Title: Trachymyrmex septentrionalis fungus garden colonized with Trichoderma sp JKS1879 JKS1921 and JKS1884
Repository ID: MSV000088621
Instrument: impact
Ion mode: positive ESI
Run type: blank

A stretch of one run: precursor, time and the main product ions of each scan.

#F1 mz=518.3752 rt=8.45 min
249.0681  0.068
305.1291  0.263
306.1345  0.057
361.1916  1.000
362.1955  0.202
417.2549  0.335
418.2598  0.090
473.3175  0.121

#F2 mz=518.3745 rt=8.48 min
249.0683  0.094
305.1321  0.307
306.1302  0.099
361.1913  1.000
362.1932  0.248
417.2544  0.398
418.2576  0.080
473.3143  0.182
474.3168  0.043

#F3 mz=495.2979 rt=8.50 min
121.0646  0.041
136.0952  0.046
171.1163  0.050
184.8837  0.056
191.1550  0.059
224.2321  0.042
239.2407  0.072
242.2791  0.057
245.2217  0.053
296.3437  0.045
300.3246  0.071
325.1705  0.046
335.1425  0.050
339.2666  0.041
339.3802  0.052
478.5393  0.040
492.5476  0.129
493.5640  0.059
495.2932  1.000

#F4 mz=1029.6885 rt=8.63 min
333.2123  0.261
335.2162  0.378
431.2354  0.289
433.2516  0.365
505.2736  0.268
531.3271  0.245
557.3450  0.221
571.3708  0.216
627.3848  0.242
669.3924  0.229
683.4496  0.207
740.4819  0.253
755.4673  0.251
782.5052  0.232
853.5110  0.447
854.5121  0.302
907.5995  0.217
923.5943  0.353
941.5956  1.000
942.5985  0.481
943.5919  0.217
1029.6909  0.624

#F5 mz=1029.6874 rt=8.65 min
335.2187  0.238
557.3396  0.174
587.3547  0.168
629.3632  0.305
643.3810  0.204
669.4006  0.298
739.4824  0.168
755.4697  0.224
757.4818  0.166
781.4877  0.432
782.4935  0.173
795.5058  0.245
851.5637  0.178
853.5071  0.420
854.5074  0.313
907.5978  0.256
923.5815  0.285
924.5984  0.164
941.5958  1.000
942.6011  0.723
943.6143  0.241
1029.6901  0.804

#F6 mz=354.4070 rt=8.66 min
284.2912  0.058
312.3249  0.699
313.3285  0.158
354.4082  1.000

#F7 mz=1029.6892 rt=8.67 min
317.2101  0.244
333.2028  0.232
335.2155  0.344
557.3414  0.261
571.3587  0.299
587.3525  0.219
599.3558  0.240
613.3704  0.253
629.3674  0.563
683.4426  0.237
699.4565  0.247
717.4503  0.275
739.4792  0.258
755.4692  0.226
757.4808  0.253
781.4875  0.320
795.4996  0.223
853.5084  0.231
923.5891  0.231
941.5990  0.832
942.6013  0.552
1029.6930  1.000

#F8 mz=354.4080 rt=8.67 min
284.2943  0.027
312.3241  0.126
313.3287  0.027
352.3495  0.008
352.3934  0.018
354.4085  1.000

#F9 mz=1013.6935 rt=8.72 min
517.2910  0.184
534.3476  0.162
557.3645  0.426
575.3517  0.201
613.3785  0.200
669.4347  0.233
700.5008  0.234
741.4863  0.217
765.4835  0.189
797.5038  0.164
837.5217  0.223
853.5776  0.319
854.5845  0.193
867.5922  0.179
885.5645  0.166
907.5953  0.267
925.5984  0.794
926.6016  0.809
927.6148  0.248
979.6846  0.242
1011.6880  0.189
1013.6924  1.000

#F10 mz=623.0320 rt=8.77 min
289.9444  0.065
291.9381  0.044
331.9539  0.118
333.9533  0.046
349.9669  0.044
351.9586  0.100
353.9543  0.043
373.9636  0.052
393.9691  0.215
395.9670  0.052
413.9757  0.140
415.9697  0.137
455.9869  0.213
457.9841  0.060
475.9931  0.226
477.9877  0.352
478.9861  0.065
540.0049  1.000
541.0082  0.126
558.0162  0.287
620.7055  0.109
623.0333  0.903

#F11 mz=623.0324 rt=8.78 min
287.9487  0.044
289.9424  0.081
311.9464  0.047
331.9552  0.107
333.9494  0.042
351.9584  0.083
353.9551  0.060
373.9657  0.043
393.9700  0.186
413.9747  0.154
415.9692  0.136
455.9876  0.203
457.9815  0.071
475.9943  0.228
477.9887  0.375
478.9863  0.057
540.0048  1.000
541.0061  0.129
558.0167  0.297
559.0151  0.049
620.7050  0.108
623.0314  0.983

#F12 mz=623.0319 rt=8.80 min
269.9345  0.043
289.9409  0.050
331.9532  0.119
351.9585  0.072
353.9539  0.053
393.9690  0.201
413.9749  0.144
415.9703  0.131
455.9854  0.222
457.9823  0.057
475.9922  0.212
477.9874  0.346
540.0056  1.000
541.0107  0.106
558.0164  0.323
559.0157  0.048
620.7090  0.118
623.0330  0.927

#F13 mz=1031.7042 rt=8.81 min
247.1328  0.195
277.1383  0.187
333.2049  0.377
405.2218  0.263
431.2368  0.195
433.2532  0.265
557.3533  0.197
587.3607  0.202
602.3719  0.220
605.3535  0.186
614.3755  0.195
629.3682  0.335
630.3740  0.183
661.3460  0.183
717.4635  0.182
813.4954  0.184
867.5925  0.190
871.5916  0.229
943.6188  0.799
944.6064  0.477
945.6083  0.287
1031.6998  1.000

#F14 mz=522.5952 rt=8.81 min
173.0619  0.023
212.2294  0.025
239.2328  0.064
256.3048  0.029
257.3044  0.026
267.2683  0.066
268.2785  0.025
269.2735  0.020
270.3141  0.095
282.2776  0.028
296.3303  0.056
297.2490  0.023
310.3456  0.042
328.3655  0.040
354.4072  0.043
390.2734  0.022
425.3235  0.021
425.8246  0.024
481.2729  0.039
520.4782  0.030
520.5688  0.081
522.5946  1.000

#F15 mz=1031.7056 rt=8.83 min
335.2169  0.143
353.1541  0.143
389.2318  0.152
429.2228  0.140
557.3403  0.191
577.3256  0.142
589.3312  0.229
699.4448  0.143
701.4537  0.147
703.4711  0.142
717.4581  0.167
741.4457  0.225
741.4850  0.157
755.4733  0.205
783.4997  0.283
813.4706  0.319
867.5706  0.157
871.5861  0.182
943.6108  0.657
944.6183  0.369
945.6335  0.179
1031.7026  1.000

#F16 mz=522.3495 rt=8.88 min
109.1050  0.214
121.1033  0.237
151.1185  0.237
162.9104  0.233
171.1419  0.245
209.1361  0.226
211.1534  0.230
239.2351  0.424
267.2653  0.498
268.2974  0.541
270.3070  0.323
271.3109  0.342
295.1211  0.276
296.3336  0.358
298.2978  0.249
310.0846  0.265
328.3586  0.883
353.1700  0.218
354.4131  0.315
464.5161  0.292
495.8382  0.214
520.5817  1.000

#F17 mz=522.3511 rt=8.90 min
109.1025  0.284
111.1218  0.341
145.1047  0.288
147.1055  0.279
170.1628  0.284
179.1064  0.361
239.2429  0.645
254.0460  0.515
256.3036  0.293
267.2686  0.409
270.3165  0.712
284.3351  0.341
293.1485  0.288
296.3290  0.385
297.3201  0.322
307.2701  0.293
326.9554  0.308
328.3549  0.524
329.3664  0.375
519.2690  0.313
520.4678  0.341
520.5723  1.000

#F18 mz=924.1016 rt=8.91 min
127.1165  0.185
137.0994  0.091
169.1257  0.081
187.1360  0.112
200.1020  0.079
212.1624  0.173
242.1511  0.105
269.1852  0.177
270.2162  0.094
340.2570  0.115
341.2539  0.085
368.2529  0.821
453.3060  1.000
454.3112  0.304
521.8265  0.108
567.3447  0.123
568.3611  0.085
666.4229  0.131
667.4286  0.146
751.4709  0.314
752.4767  0.110
922.0169  0.131

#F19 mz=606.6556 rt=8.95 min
96.0972  0.032
121.1074  0.037
130.1601  0.029
159.0860  0.031
160.0477  0.032
184.0771  0.030
267.2635  0.032
267.2828  0.035
284.3243  0.049
296.3325  0.156
311.2031  0.031
323.3308  0.061
324.3337  0.068
326.3788  0.040
352.3871  0.143
354.4087  0.037
507.3318  0.034
572.6072  0.031
590.6647  0.042
603.4413  0.045
604.6835  0.099
606.6574  1.000

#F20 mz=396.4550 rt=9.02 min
111.0523  0.013
134.0997  0.031
144.1866  0.015
145.1072  0.014
228.2698  0.022
254.2750  0.010
272.3005  0.013
282.3173  0.016
284.2914  0.013
284.3374  0.038
285.3404  0.016
296.3268  0.013
310.3533  0.017
322.2519  0.012
323.2656  0.012
328.3195  0.012
342.3284  0.017
364.3293  0.012
378.3749  0.014
394.3450  0.146
394.4019  0.043
396.4547  1.000

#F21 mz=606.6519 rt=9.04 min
109.1076  0.054
267.2697  0.146
270.3128  0.042
284.3285  0.078
296.3364  0.070
312.3605  0.055
323.3348  0.113
324.3672  0.039
340.3930  0.075
352.3907  0.144
353.3928  0.046
356.3850  0.056
508.4044  0.039
590.6458  0.052
590.6766  0.042
591.6614  0.059
603.5433  0.039
604.3823  0.047
604.5588  0.043
604.6486  0.065
604.6791  0.080
606.6517  1.000

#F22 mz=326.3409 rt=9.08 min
124.1163  0.024
188.1474  0.028
205.0800  0.028
220.1854  0.020
269.0831  0.025
282.3134  0.490
283.3180  0.072
284.3387  0.020
308.3274  0.022
324.3210  0.028
326.3405  1.000

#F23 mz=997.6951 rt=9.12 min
247.1291  0.227
335.2182  0.420
597.3751  0.293
628.3953  0.200
669.3969  0.349
709.4297  0.249
725.4771  0.198
739.4789  0.286
740.4722  0.204
757.4927  0.263
780.5104  0.207
791.5106  0.233
803.5082  0.220
821.5219  1.000
822.5220  0.461
823.5260  0.194
891.5937  0.447
892.6073  0.334
909.6093  0.961
910.6137  0.628
911.6185  0.250
997.6981  0.397

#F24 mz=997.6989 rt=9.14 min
247.1334  0.271
253.0681  0.266
317.2048  0.313
335.2162  0.516
433.2555  0.283
597.3726  0.480
628.3899  0.298
645.4016  0.272
669.4038  0.280
685.4366  0.298
725.4890  0.258
739.4725  0.350
757.4819  0.329
779.5172  0.321
780.5142  0.274
797.5159  0.322
821.5206  0.604
822.5240  0.389
891.5921  0.435
909.6201  1.000
910.6136  0.653
997.6889  0.731

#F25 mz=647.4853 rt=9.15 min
153.0534  0.178
177.1331  0.132
198.0491  0.235
209.1166  0.172
211.0641  0.125
223.1305  0.303
247.1290  0.318
263.1592  0.109
279.2309  0.205
303.1567  0.184
335.2105  0.194
335.2527  0.180
373.2474  0.127
394.2650  0.137
407.2746  0.408
463.3344  0.107
518.3990  0.300
531.4011  0.119
559.3955  1.000
560.3994  0.435
629.4742  0.140
647.4870  0.211

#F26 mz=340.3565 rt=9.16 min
338.3407  0.105
340.3561  1.000

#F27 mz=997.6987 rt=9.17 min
335.2170  0.417
433.2555  0.332
469.2504  0.354
557.3456  0.504
599.3591  0.321
605.3678  0.295
629.3674  0.879
669.3957  0.927
683.4432  0.385
686.4724  0.326
693.3974  0.404
739.4905  0.293
763.4773  0.500
781.4910  1.000
782.4966  0.543
821.5162  0.622
851.5719  0.421
869.5911  0.496
870.5710  0.352
909.6146  0.771
910.6238  0.338
997.7017  0.762

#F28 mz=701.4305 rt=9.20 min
111.1215  0.017
121.1087  0.030
137.1345  0.015
163.1122  0.022
167.1411  0.016
171.1175  0.017
183.1215  0.015
184.0740  0.015
187.1223  0.018
193.0495  0.015
199.1490  0.014
213.1217  0.019
317.2043  0.022
335.2295  0.016
354.4023  0.015
383.3634  0.015
423.2835  0.016
529.3918  0.016
559.3733  0.015
563.5065  0.019
699.4803  0.020
701.4277  1.000

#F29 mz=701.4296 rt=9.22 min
107.0939  0.033
109.1060  0.034
119.0895  0.028
133.1066  0.034
162.1004  0.028
182.9649  0.030
207.0998  0.047
216.1353  0.035
239.2489  0.031
261.2174  0.030
284.7959  0.031
287.1961  0.037
300.2494  0.028
317.2023  0.049
368.3727  0.042
472.3513  0.030
503.4731  0.031
544.3743  0.027
563.5137  0.031
603.5755  0.030
699.5889  0.030
701.4299  1.000

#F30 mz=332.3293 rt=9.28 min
106.0696  0.517
107.0794  0.128
117.0755  0.037
120.0973  0.034
123.1036  0.034
134.0996  0.037
188.1505  0.046
201.1123  0.042
267.1403  0.037
317.3081  0.330
318.3046  0.037
332.3299  1.000

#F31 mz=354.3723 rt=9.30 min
312.3608  0.013
354.3738  1.000

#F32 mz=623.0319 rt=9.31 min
125.9958  0.043
290.9277  0.041
291.9360  0.041
329.9602  0.043
331.9528  0.128
351.9619  0.131
353.9554  0.048
373.9673  0.045
393.9707  0.202
395.9648  0.057
413.9726  0.171
415.9723  0.148
455.9854  0.180
457.9801  0.060
475.9917  0.241
477.9895  0.377
478.9822  0.041
540.0050  1.000
541.0128  0.138
558.0153  0.297
620.7064  0.284
623.0317  0.857

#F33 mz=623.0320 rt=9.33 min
289.9436  0.064
290.9280  0.053
291.9385  0.049
300.2864  0.070
331.9535  0.108
351.9607  0.083
353.9540  0.086
393.9717  0.236
413.9743  0.113
415.9718  0.190
455.9848  0.228
457.9803  0.079
475.9953  0.306
477.9901  0.410
478.9865  0.056
494.0029  0.051
540.0049  1.000
541.0056  0.102
558.0174  0.346
559.0226  0.047
620.7064  0.248
623.0333  0.957

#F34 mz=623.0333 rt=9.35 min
287.9456  0.056
289.9434  0.082
291.9385  0.050
300.2878  0.052
331.9548  0.100
333.9485  0.061
351.9582  0.067
353.9554  0.048
393.9687  0.191
395.9680  0.051
413.9734  0.125
415.9708  0.133
455.9872  0.254
457.9846  0.075
475.9928  0.212
477.9877  0.349
478.9833  0.067
540.0056  1.000
541.0084  0.097
558.0161  0.330
620.7043  0.276
623.0314  0.825

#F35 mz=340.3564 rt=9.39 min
95.0913  0.025
96.0841  0.006
97.1075  0.010
98.1067  0.013
109.1041  0.013
126.1310  0.009
140.1472  0.012
151.1557  0.006
200.2021  0.008
252.2665  0.008
280.3003  0.008
281.3092  0.006
294.3195  0.009
308.3287  0.009
320.3453  0.007
322.3459  0.149
323.3512  0.053
338.3437  0.073
340.3557  1.000

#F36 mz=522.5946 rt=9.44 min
109.0989  0.028
121.1064  0.028
149.0488  0.025
175.1572  0.040
239.2355  0.082
240.2630  0.027
251.1279  0.034
259.0423  0.025
267.2704  0.033
268.3067  0.073
270.3301  0.024
296.3242  0.046
296.3517  0.031
328.3603  0.083
335.1753  0.032
354.4149  0.038
356.3960  0.030
441.8174  0.025
507.5556  0.031
520.2562  0.031
520.5814  0.088
522.5931  1.000

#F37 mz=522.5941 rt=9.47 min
109.1050  0.067
151.1481  0.030
153.0626  0.025
205.1173  0.030
221.2299  0.030
239.2306  0.030
256.3043  0.031
267.2722  0.056
268.3004  0.085
269.3112  0.026
270.3186  0.045
284.3333  0.025
296.3340  0.113
310.3466  0.031
328.3574  0.089
329.3567  0.035
347.1675  0.027
354.4058  0.041
354.4326  0.030
506.5681  0.070
520.5851  0.048
522.5939  1.000

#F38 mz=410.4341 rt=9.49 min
168.1771  0.044
198.2293  0.046
280.2970  0.167
297.2989  0.057
298.3026  0.043
300.3273  0.046
308.3349  0.100
320.3269  0.050
322.3531  0.060
338.3636  0.050
352.3890  0.427
353.3901  0.089
354.4061  0.049
380.3925  0.075
381.3834  0.043
394.4413  1.000
395.4436  0.189
408.4223  0.059
408.4573  0.067
410.4350  0.536

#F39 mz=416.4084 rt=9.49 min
110.0666  0.078
119.0897  0.106
133.0750  0.066
137.0395  0.067
160.1234  0.050
184.8893  0.054
215.1398  0.051
218.1333  0.058
251.1785  0.062
252.2640  0.057
253.0656  0.052
278.1818  0.060
282.3148  1.000
283.3180  0.137
300.3242  0.365
301.3315  0.053
355.4153  0.086
359.2278  0.051
395.4408  0.096
396.4509  0.102
414.3272  0.070
414.4409  0.094

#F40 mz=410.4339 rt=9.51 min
100.1194  0.054
107.9733  0.051
137.0984  0.046
156.1420  0.068
198.2203  0.108
256.2518  0.045
276.2047  0.046
284.2937  0.176
296.3312  0.046
308.3249  0.046
324.3318  0.071
336.3795  0.054
340.3978  0.054
352.3513  0.135
352.3913  0.516
353.3989  0.151
354.4045  0.069
368.3824  0.045
394.4416  1.000
395.4415  0.187
408.4285  0.074
410.4352  0.374

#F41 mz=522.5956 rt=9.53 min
95.0945  0.027
123.1212  0.027
149.1110  0.030
165.0806  0.030
195.1417  0.029
239.2388  0.086
267.2697  0.034
268.2674  0.049
268.3010  0.133
270.3171  0.047
271.3143  0.028
273.1843  0.030
284.3290  0.132
285.3335  0.052
296.3339  0.076
300.3257  0.029
310.3436  0.031
311.3422  0.044
328.3544  0.098
354.4060  0.043
520.5823  0.108
522.5944  1.000

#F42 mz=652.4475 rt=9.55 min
383.1431  0.052
384.1397  0.051
439.1975  0.406
440.1998  0.091
495.2621  1.000
496.2672  0.288
497.2705  0.049
551.3301  0.625
552.3269  0.184
592.6731  0.042
607.3853  0.203
608.3901  0.089
609.3878  0.054
649.7390  0.138

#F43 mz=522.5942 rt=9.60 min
113.0684  0.022
168.0661  0.023
183.1722  0.021
239.2505  0.021
258.2866  0.021
267.2649  0.061
268.3030  0.061
269.2819  0.021
270.3175  0.067
279.2024  0.024
284.3313  0.034
287.0010  0.021
296.3288  0.083
301.2075  0.021
311.3138  0.024
328.3619  0.137
352.3457  0.020
357.3954  0.035
370.3581  0.019
506.5644  0.025
520.5826  0.079
522.5938  1.000

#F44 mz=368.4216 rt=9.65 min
111.1224  0.056
144.1057  0.058
165.0497  0.063
310.3484  0.052
322.0791  0.050
366.3709  0.218
366.4055  0.167
368.4238  1.000

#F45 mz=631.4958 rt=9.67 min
362.1884  0.058
418.2477  0.223
419.2532  0.056
474.3123  1.000
475.3150  0.295
476.3167  0.053
530.3748  0.739
531.3775  0.223
532.3814  0.042
586.4380  0.413
587.4411  0.136

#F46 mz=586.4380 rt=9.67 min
362.1899  0.173
418.2488  0.345
419.2526  0.092
474.3127  1.000
475.3148  0.299
530.3756  0.250
531.3803  0.126
586.4324  0.050

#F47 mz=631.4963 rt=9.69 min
362.1905  0.123
418.2494  0.269
474.3120  1.000
475.3166  0.342
476.3224  0.064
530.3762  0.532
531.3750  0.196
532.3877  0.055
586.4365  0.399
587.4353  0.112
629.5674  0.052

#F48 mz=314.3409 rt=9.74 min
170.1985  0.047
198.2283  0.053
226.2532  0.176
227.2533  0.049
254.2808  0.068
268.3010  0.062
282.3145  1.000
283.3174  0.236
312.3636  0.053

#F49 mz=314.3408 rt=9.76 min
170.1907  0.044
184.2095  0.104
198.2239  0.058
199.2254  0.043
226.2549  0.102
244.2622  0.054
254.2783  0.049
258.2793  0.042
268.3001  0.078
282.3159  1.000
283.3149  0.322
312.3582  0.062
314.3407  0.168

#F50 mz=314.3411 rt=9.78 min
128.1482  0.040
184.2078  0.045
226.2527  0.086
244.2640  0.040
254.2820  0.056
268.2999  0.053
282.3139  1.000
283.3184  0.205
314.3409  0.131

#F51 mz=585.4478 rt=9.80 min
111.1191  0.055
119.9611  0.051
135.1209  0.056
175.0670  0.055
177.1165  0.055
271.1328  0.055
283.2762  0.050
297.3233  0.047
311.2902  0.050
415.2853  0.046
468.5313  0.054
503.3578  0.047
527.4499  0.058
530.3665  0.058
558.0126  0.055
564.5601  0.046
582.6348  0.117
583.5828  0.055
585.4463  1.000

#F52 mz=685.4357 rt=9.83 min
110.0748  0.055
156.1014  0.037
176.1145  0.040
245.0763  0.038
282.2681  0.051
283.2647  0.047
315.3557  0.038
327.1495  0.042
343.3008  0.038
441.3610  0.042
451.0524  0.034
451.3588  0.034
497.2734  0.214
498.2850  0.073
553.3558  0.049
629.3782  0.143
643.0132  0.035
683.5537  0.038
685.4365  1.000

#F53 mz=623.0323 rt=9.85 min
125.9953  0.128
282.2817  0.169
289.9406  0.071
291.9346  0.070
300.2892  0.231
329.9595  0.080
331.9496  0.188
333.9471  0.109
351.9564  0.119
352.9420  0.071
353.9504  0.085
371.9646  0.078
393.9702  0.240
413.9734  0.114
415.9683  0.173
475.9925  0.207
477.9867  0.284
540.0052  0.743
541.0167  0.074
558.0117  0.342
620.7017  0.845
623.0334  1.000

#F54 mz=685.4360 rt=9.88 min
183.0524  0.031
197.0797  0.039
224.0564  0.035
235.0644  0.040
238.1505  0.046
264.2755  0.040
313.1858  0.029
318.0114  0.026
361.2458  0.039
423.2116  0.048
573.3063  0.036
574.3117  0.026
629.3755  0.206
630.3853  0.099
642.6079  0.029
683.5367  0.039
685.4344  1.000

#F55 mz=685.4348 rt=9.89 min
195.1005  0.022
227.0555  0.018
235.0471  0.020
241.1540  0.016
250.1105  0.020
279.0584  0.017
283.1278  0.016
305.1971  0.020
311.2865  0.020
334.7435  0.020
361.2467  0.020
417.2475  0.017
423.2114  0.060
479.1810  0.017
555.2624  0.017
573.3143  0.034
629.3756  0.132
630.3738  0.018
631.3950  0.049
657.5475  0.017
683.6575  0.017
685.4364  1.000

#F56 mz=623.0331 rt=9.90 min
282.2752  0.092
287.9529  0.070
289.9403  0.072
300.2886  0.158
300.3259  0.106
331.9538  0.118
353.9589  0.076
368.3882  0.099
391.9717  0.062
393.9670  0.225
413.9727  0.133
414.9682  0.069
415.9693  0.112
455.9894  0.145
475.9970  0.209
477.9894  0.504
540.0070  1.000
541.0076  0.062
558.0135  0.257
604.6241  0.063
620.7030  0.594
623.0321  0.845

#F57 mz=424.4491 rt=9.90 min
152.1460  0.057
155.1467  0.082
172.1739  0.188
228.1009  0.086
228.2357  0.074
270.2725  0.072
284.2888  0.116
296.2929  0.071
296.3294  0.064
334.3391  0.058
336.3597  0.139
338.3771  0.242
352.3583  0.232
354.3619  0.077
364.4083  0.058
370.3672  0.136
382.4072  0.086
394.4022  0.073
408.4357  0.063
422.2746  0.058
422.4804  0.115
424.4482  1.000

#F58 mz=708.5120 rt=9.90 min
114.0891  0.067
133.9848  0.065
177.1050  0.066
235.2413  0.074
275.1229  0.079
277.2188  0.071
290.2488  0.071
300.3250  0.122
328.0841  0.073
383.1371  0.153
439.2016  0.391
495.2664  0.815
496.2675  0.262
551.3267  1.000
552.3347  0.296
553.3456  0.094
607.3920  0.375
608.3862  0.249
609.4009  0.087
663.4417  0.080
664.4588  0.142
669.3809  0.135

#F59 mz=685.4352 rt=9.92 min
155.1071  0.021
161.1283  0.021
193.1130  0.020
235.2353  0.023
253.0534  0.024
305.1889  0.023
312.2767  0.023
340.3911  0.030
368.2808  0.020
417.2846  0.027
423.1998  0.052
442.2402  0.022
574.3055  0.020
629.3783  0.156
630.3768  0.054
631.3918  0.024
683.5357  0.032
685.4377  1.000

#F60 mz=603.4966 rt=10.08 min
123.1253  0.040
142.1657  0.034
193.0934  0.036
200.2079  0.040
208.1024  0.054
267.2659  0.042
278.1301  0.042
284.2958  0.072
289.1851  0.040
298.3428  0.052
301.1703  0.047
323.3293  0.090
326.3778  0.081
341.2077  0.034
342.2288  0.045
352.4078  0.036
588.6137  0.049
601.4814  0.364
601.5810  0.034
603.4948  1.000

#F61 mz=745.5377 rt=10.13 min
194.9992  0.143
195.0968  0.061
247.1287  0.100
307.1717  0.081
317.2015  0.059
335.2213  0.112
336.2302  0.133
389.2549  0.062
433.3056  1.000
434.3024  0.351
450.3143  0.068
492.3201  0.209
505.3354  0.129
524.3174  0.084
605.4357  0.073
616.4486  0.069
627.4290  0.097
657.4475  0.270
685.4415  0.095
727.5220  0.073
728.5347  0.100
745.5338  0.124

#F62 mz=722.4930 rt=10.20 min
439.2023  0.081
495.2646  0.401
496.2674  0.116
551.3276  0.372
552.3307  0.140
607.3911  0.247
608.3948  0.116
663.4527  0.097
664.4586  0.068
685.4354  1.000
686.4407  0.058

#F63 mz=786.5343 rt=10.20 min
123.0954  0.137
124.0909  1.000
125.0888  0.187
439.2046  0.066
495.2660  0.316
496.2627  0.092
551.3279  0.273
552.3369  0.113
607.3934  0.227
608.3871  0.125
663.4520  0.168
664.4523  0.073
